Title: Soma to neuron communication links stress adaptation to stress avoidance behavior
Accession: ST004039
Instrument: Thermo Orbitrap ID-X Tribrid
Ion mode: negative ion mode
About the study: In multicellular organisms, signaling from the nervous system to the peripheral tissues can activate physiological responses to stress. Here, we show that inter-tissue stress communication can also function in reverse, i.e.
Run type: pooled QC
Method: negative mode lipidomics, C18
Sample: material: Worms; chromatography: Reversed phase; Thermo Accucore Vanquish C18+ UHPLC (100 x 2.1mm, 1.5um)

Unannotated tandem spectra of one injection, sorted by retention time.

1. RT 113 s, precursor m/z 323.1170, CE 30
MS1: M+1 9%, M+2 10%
150.9887 (100.0)
323.1177 (8.5)

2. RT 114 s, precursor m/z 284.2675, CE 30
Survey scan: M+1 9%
284.2687 (100.0)
59.0141 (21.8)
204.1609 (15.3)
99.0266 (11.1)

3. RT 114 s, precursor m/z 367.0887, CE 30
367.0882 (100.0)
351.0591 (12.6)
147.8757 (8.7)
227.8012 (8.1)

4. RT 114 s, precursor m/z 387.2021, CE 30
59.0138 (100.0)
387.2061 (67.1)
61.9888 (28.2)
190.1915 (25.3)
78.9163 (25.1)

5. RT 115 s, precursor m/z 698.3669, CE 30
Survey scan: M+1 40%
115.0400 (100.0)
301.2180 (57.0)
457.4845 (13.5)
526.2938 (13.2)

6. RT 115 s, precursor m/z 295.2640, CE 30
295.2618 (100.0)
277.2188 (16.5)
63.0502 (13.9)
66.9645 (12.1)

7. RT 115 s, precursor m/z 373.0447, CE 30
357.0157 (100.0)
59.0138 (90.8)
225.0079 (26.5)
313.1660 (22.3)
72.9351 (20.3)
74.0877 (18.4)
191.2245 (18.2)
114.0151 (17.5)
349.6602 (16.4)
97.9086 (15.7)

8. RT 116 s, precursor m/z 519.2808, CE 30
59.0138 (100.0)
87.0088 (68.9)
440.7372 (39.2)
488.0071 (36.9)
107.0482 (36.4)
195.1573 (34.2)

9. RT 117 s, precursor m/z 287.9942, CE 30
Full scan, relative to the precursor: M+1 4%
59.0138 (100.0)
227.9738 (16.2)
203.9728 (9.5)

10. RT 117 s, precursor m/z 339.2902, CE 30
339.2930 (100.0)
59.0143 (13.2)
108.1403 (11.2)
61.9879 (10.6)

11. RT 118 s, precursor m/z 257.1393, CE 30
257.1413 (100.0)
137.0607 (52.9)
153.0920 (50.5)
57.0346 (44.2)
87.0094 (41.3)
213.1141 (34.2)
61.9882 (34.1)
87.0451 (33.4)
125.0597 (31.0)
195.9899 (28.3)

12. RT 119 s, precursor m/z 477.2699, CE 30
59.0139 (100.0)
61.9881 (42.0)
99.0449 (35.0)
311.2748 (29.0)
189.9489 (28.7)
59.9400 (27.6)
159.9052 (26.6)
300.7063 (25.3)

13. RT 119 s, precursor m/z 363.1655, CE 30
59.0139 (100.0)
71.0222 (37.0)
354.7724 (33.2)
73.0295 (31.8)

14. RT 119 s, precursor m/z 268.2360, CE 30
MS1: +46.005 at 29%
268.2355 (100.0)

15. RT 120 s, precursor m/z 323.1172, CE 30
150.9885 (100.0)
131.9393 (67.6)
132.9530 (60.5)
260.9399 (59.0)

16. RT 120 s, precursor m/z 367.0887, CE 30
367.0890 (100.0)
301.0645 (17.1)
102.0506 (16.6)
243.1284 (15.2)
324.7374 (15.2)

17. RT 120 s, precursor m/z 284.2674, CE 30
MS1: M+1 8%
284.2672 (100.0)
59.0138 (14.7)
154.1541 (10.5)
198.1925 (10.1)

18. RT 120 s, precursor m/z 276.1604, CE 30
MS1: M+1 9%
276.1607 (100.0)
98.8978 (28.7)
139.9998 (27.9)
127.9844 (26.6)

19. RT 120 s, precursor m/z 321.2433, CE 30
321.2455 (100.0)
59.0140 (95.4)
249.1870 (39.1)
57.0346 (36.8)
124.1247 (28.6)

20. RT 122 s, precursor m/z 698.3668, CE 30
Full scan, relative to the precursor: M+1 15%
115.0402 (100.0)
301.2180 (29.9)
492.9940 (14.2)
463.7794 (13.9)

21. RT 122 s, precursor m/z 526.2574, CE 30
227.2016 (100.0)
452.2777 (49.5)
301.2188 (25.5)
59.0140 (13.5)
61.9885 (12.6)
224.0688 (10.7)
242.0798 (9.2)
266.8791 (8.3)
66.0726 (7.6)
99.8512 (7.3)

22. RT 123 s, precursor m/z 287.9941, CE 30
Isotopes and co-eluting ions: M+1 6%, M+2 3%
59.0138 (100.0)
227.9726 (13.5)
203.9730 (8.3)
185.9621 (5.2)

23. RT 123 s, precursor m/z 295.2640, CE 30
295.2662 (100.0)
213.1498 (16.1)
218.1505 (12.1)

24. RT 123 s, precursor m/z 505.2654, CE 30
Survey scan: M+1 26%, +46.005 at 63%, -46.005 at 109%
61.9885 (100.0)
59.0140 (96.8)
474.8093 (86.1)
56.0007 (83.2)

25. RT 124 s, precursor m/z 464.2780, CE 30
59.0137 (100.0)
78.9390 (82.2)
299.3279 (80.6)
293.2599 (76.1)
261.2079 (67.2)

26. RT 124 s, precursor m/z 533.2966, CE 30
293.8762 (100.0)
99.8202 (98.2)
73.0100 (96.1)
306.5732 (93.8)

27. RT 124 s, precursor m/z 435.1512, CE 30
435.1513 (100.0)
59.0139 (15.4)
99.0459 (14.0)
101.4436 (9.0)
87.4016 (8.1)
61.3899 (7.9)

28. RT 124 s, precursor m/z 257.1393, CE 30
257.1413 (100.0)
87.0088 (54.9)
97.0659 (45.8)
155.0717 (33.6)
110.9827 (28.3)
111.0446 (27.5)

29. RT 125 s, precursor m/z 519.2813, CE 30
59.0141 (100.0)
61.9885 (46.0)
287.7745 (42.5)
333.3240 (42.5)

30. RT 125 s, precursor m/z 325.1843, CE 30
325.1852 (100.0)
188.9969 (9.3)
288.2647 (9.0)
307.2247 (8.8)
282.0425 (8.8)

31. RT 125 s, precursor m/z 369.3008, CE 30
369.3044 (100.0)
59.0139 (99.2)
177.0954 (62.6)
219.8288 (44.1)

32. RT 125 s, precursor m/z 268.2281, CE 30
90.7342 (100.0)
170.9040 (99.1)
54.1590 (99.0)
89.0953 (98.3)

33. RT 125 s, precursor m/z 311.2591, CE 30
311.2616 (100.0)
103.9754 (27.2)
223.2048 (26.5)
71.0099 (24.8)
233.2080 (24.7)

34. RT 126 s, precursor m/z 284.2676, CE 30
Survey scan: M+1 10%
284.2678 (100.0)
59.0140 (13.1)
121.0299 (9.8)

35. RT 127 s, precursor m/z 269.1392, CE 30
72.9930 (100.0)

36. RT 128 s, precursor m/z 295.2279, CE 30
295.2310 (100.0)
54.9555 (14.8)

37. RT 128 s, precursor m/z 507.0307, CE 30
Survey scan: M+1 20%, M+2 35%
284.9742 (100.0)
61.9882 (17.6)
59.0137 (16.5)
227.2010 (14.4)
237.7588 (12.6)
126.9907 (11.6)

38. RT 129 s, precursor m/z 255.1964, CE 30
255.1978 (100.0)
87.0088 (6.3)

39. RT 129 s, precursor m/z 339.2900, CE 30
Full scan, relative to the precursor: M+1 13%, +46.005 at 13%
339.2912 (100.0)
153.0902 (8.4)

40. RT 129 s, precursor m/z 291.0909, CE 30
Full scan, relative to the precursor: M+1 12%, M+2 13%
291.0913 (100.0)
59.0137 (18.7)
258.2098 (15.1)
74.9089 (13.2)

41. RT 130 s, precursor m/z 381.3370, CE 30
217.0028 (100.0)
61.9883 (77.6)
101.0028 (49.1)

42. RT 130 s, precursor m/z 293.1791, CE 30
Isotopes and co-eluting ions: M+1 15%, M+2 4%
50.4861 (100.0)
91.5782 (99.5)
251.1396 (98.5)
77.8781 (96.7)
220.2820 (96.6)
240.0096 (91.0)

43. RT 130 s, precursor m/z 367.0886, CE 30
367.0876 (100.0)
351.0618 (19.1)
59.0139 (14.7)
148.0855 (13.7)
68.0730 (12.7)

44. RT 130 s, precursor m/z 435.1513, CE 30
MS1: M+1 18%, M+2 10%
435.1509 (100.0)
59.0138 (5.4)
359.0103 (5.0)
419.1207 (4.7)
57.0347 (3.1)
97.9364 (2.5)

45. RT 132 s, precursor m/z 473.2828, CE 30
473.2822 (100.0)
59.0139 (16.8)
87.0088 (4.1)
65.9464 (3.4)
80.1033 (2.5)

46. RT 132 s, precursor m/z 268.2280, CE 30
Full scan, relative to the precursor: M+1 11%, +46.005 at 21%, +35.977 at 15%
266.2090 (100.0)
77.5569 (91.0)
94.8277 (89.7)
50.4596 (88.1)
124.1529 (86.4)
109.6035 (85.2)
125.2113 (77.3)

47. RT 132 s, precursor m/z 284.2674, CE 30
284.2681 (100.0)
59.0140 (11.5)
213.9132 (8.6)

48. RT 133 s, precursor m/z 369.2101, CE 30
177.0955 (100.0)
59.0139 (75.4)
99.9390 (58.6)
121.0012 (53.7)

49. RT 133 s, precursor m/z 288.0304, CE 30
59.0138 (100.0)
227.9745 (18.7)
203.9731 (12.5)
185.9622 (8.3)
224.8118 (6.1)
239.7421 (5.6)

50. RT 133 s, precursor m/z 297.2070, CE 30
183.1380 (100.0)
121.0295 (76.4)
59.0135 (61.5)
174.9388 (55.0)

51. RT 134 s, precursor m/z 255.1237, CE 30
255.1250 (100.0)
123.0810 (60.2)

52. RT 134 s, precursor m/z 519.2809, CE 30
59.0139 (100.0)
87.0092 (48.9)
113.0609 (48.7)
452.2260 (47.7)
243.2648 (43.6)
160.0539 (41.8)

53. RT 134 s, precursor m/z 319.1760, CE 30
59.0139 (100.0)
176.0469 (28.7)
130.8763 (25.7)

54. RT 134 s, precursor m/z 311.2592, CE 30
311.2617 (100.0)
293.2104 (37.7)
80.9877 (33.9)
305.9003 (30.5)

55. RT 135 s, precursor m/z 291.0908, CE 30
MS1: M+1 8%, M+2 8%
291.0912 (100.0)
61.0738 (8.2)
158.8340 (7.5)
278.1100 (7.5)
196.2424 (7.2)
158.8522 (6.5)
156.1801 (6.4)

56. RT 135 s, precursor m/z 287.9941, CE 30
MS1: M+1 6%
59.0138 (100.0)
227.9726 (14.8)
203.9735 (7.1)
139.0771 (6.2)

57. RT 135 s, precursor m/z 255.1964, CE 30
255.1963 (100.0)
87.0085 (7.6)

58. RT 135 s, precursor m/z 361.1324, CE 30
361.1328 (100.0)
59.0139 (28.1)
99.0452 (8.2)
199.8444 (7.4)
156.1891 (6.6)

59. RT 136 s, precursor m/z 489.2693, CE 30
59.0138 (100.0)
283.1110 (78.9)
87.0088 (74.1)
148.1338 (42.1)
166.0147 (41.2)
190.1156 (39.0)

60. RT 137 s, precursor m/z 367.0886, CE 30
367.0891 (100.0)
351.0587 (15.9)
59.0138 (12.6)
52.0079 (7.9)
52.9687 (7.8)

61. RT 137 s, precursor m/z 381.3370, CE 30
381.3396 (100.0)
217.0033 (41.7)
61.9885 (24.6)
145.8167 (19.2)
66.0704 (17.2)

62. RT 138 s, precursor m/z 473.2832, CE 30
473.2824 (100.0)
59.0137 (17.5)
52.5875 (4.2)
316.3206 (4.0)
55.3971 (3.9)
341.6156 (3.7)
87.1343 (3.6)

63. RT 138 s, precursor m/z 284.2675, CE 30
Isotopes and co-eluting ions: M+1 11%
284.2680 (100.0)
59.0138 (17.4)
59.8878 (8.3)

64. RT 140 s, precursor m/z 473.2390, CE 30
59.0138 (100.0)
87.0087 (24.5)
68.0290 (16.4)

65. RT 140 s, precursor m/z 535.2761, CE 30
492.3757 (100.0)
367.1110 (92.7)
103.8905 (91.8)
59.0139 (89.8)
78.9887 (86.8)
58.0003 (82.8)
321.3554 (81.9)

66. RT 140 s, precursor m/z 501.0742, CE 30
303.2333 (100.0)
304.2363 (54.6)
501.0747 (33.6)
284.9745 (16.6)
59.0140 (16.1)
353.0376 (14.1)
196.0383 (7.8)
140.0113 (5.3)
482.3389 (5.2)

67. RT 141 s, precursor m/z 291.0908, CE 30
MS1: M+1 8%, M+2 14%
291.0908 (100.0)
59.0139 (11.5)
276.9477 (6.3)

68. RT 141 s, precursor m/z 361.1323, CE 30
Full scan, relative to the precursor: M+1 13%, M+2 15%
361.1326 (100.0)
59.0138 (23.1)
186.1065 (5.9)
301.8617 (5.8)
57.0340 (5.0)
224.8415 (4.3)

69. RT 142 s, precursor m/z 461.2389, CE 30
59.0139 (100.0)
113.0612 (24.1)
261.2549 (20.3)
325.9279 (20.2)

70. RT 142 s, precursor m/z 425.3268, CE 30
425.3291 (100.0)
59.0139 (44.8)
332.7251 (41.6)
94.9157 (34.9)

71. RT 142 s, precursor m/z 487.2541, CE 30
59.0139 (100.0)
90.9604 (59.1)
352.4010 (57.0)
323.3365 (56.5)
411.7732 (55.9)

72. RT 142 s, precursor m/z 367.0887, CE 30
367.0890 (100.0)
351.0572 (18.2)
59.0138 (12.7)
82.8684 (5.6)
53.0587 (5.2)
138.9815 (5.0)

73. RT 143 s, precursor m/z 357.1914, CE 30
59.0138 (100.0)
357.1869 (69.0)
143.0711 (49.9)
190.0997 (40.7)
83.0803 (38.7)
50.9945 (35.2)

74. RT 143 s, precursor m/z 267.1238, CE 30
190.9590 (100.0)
267.1260 (97.3)
123.0467 (96.6)
246.8858 (96.2)

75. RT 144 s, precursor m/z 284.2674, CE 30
284.2674 (100.0)
140.9686 (10.2)
263.1955 (9.4)

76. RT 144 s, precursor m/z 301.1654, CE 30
59.0138 (100.0)
301.1635 (64.4)
87.0088 (33.8)
221.0094 (23.5)

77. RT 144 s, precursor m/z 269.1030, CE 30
151.1279 (100.0)

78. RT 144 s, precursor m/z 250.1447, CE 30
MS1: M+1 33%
250.1447 (100.0)
156.5608 (8.0)
75.3623 (7.6)
65.2707 (7.2)
58.0300 (6.7)
126.1246 (6.6)

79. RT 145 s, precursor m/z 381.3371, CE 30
381.3407 (100.0)
86.0544 (16.6)
293.8278 (15.9)
217.0024 (15.0)
360.4061 (14.9)

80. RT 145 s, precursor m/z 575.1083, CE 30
284.9739 (100.0)
353.0375 (98.1)
249.1222 (43.9)
299.9918 (42.7)
199.8614 (40.9)

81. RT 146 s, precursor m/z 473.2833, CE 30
473.2825 (100.0)
59.0139 (27.1)
143.0714 (8.2)
87.0089 (6.9)
425.9070 (5.8)

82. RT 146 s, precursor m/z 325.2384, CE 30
325.2391 (100.0)
59.0140 (44.6)
66.3960 (31.3)
152.6467 (31.2)
195.3625 (28.6)
68.6032 (27.6)
55.0913 (25.9)

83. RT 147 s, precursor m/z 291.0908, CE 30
291.0921 (100.0)
59.0137 (38.0)
89.8853 (25.7)
167.8472 (25.4)
73.0293 (25.0)

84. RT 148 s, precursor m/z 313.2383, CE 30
313.2402 (100.0)
59.0138 (99.3)
91.0221 (53.8)
53.0624 (33.3)
73.0294 (29.6)
87.0088 (28.8)

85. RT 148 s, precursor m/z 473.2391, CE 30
59.0137 (100.0)
97.0665 (20.9)
143.0698 (20.1)

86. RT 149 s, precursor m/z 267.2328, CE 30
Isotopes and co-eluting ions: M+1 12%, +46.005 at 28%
267.2328 (100.0)
51.3579 (3.3)

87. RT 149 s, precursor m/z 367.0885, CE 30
367.0899 (100.0)
351.0564 (10.3)
250.7576 (9.9)
74.3487 (9.8)
95.3245 (9.3)
72.2307 (8.9)
121.8040 (7.9)

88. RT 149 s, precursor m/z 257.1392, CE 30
257.1410 (100.0)
57.0347 (61.8)
59.0139 (57.3)
153.0922 (47.9)
87.0089 (46.7)

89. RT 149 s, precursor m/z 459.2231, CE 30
59.0138 (100.0)
325.7835 (35.3)
117.9826 (32.3)

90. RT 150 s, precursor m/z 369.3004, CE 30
59.0137 (100.0)
51.9614 (51.9)
242.8549 (48.4)
285.3553 (47.8)

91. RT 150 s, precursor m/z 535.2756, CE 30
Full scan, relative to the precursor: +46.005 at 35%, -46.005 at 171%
59.0141 (100.0)
129.1406 (95.3)
184.9215 (91.4)
120.9544 (90.0)
